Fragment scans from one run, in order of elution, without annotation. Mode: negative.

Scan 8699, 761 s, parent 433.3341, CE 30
strong (>30%): 104.9518 373.3168 201.8339 143.9397 258.1073

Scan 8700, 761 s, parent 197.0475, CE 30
strong (>30%): 115.0749 154.9466 115.0384
medium (5-30%): 139.0057

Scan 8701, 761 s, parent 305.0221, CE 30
strong (>30%): 141.0154

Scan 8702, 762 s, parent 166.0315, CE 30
strong (>30%): 166.0319 148.0206 76.9685 164.0155
medium (5-30%): 94.9792 75.9607 161.9254 135.9790

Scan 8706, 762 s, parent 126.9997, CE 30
strong (>30%): 92.4279 90.2052

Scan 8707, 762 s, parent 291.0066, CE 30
strong (>30%): 126.9997 141.0154

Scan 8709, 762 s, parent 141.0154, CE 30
strong (>30%): 86.3503 122.6262

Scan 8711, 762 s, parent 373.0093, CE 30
strong (>30%): 126.9997 141.0154
weak (<5%): 209.0032

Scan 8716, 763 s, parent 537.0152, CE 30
strong (>30%): 141.0154 126.9997
medium (5-30%): 209.0033 291.0062 223.0186 305.0219

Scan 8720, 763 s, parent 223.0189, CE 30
strong (>30%): 141.0154

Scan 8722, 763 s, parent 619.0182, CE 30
strong (>30%): 141.0154 126.9997
medium (5-30%): 291.0069 223.0190 305.0221 209.0031 373.0093

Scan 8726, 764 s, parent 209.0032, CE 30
strong (>30%): 126.9997
medium (5-30%): 141.0154 166.9825
weak (<5%): 191.0555 76.9684

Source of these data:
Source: Homo sapiens
Acquired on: Thermo Q Exactive Plus Orbitrap
Time: time point 7
Material: jejunum lumen supernatant
Method: CSH, negative mode
Sample: factor: Time point 7
Data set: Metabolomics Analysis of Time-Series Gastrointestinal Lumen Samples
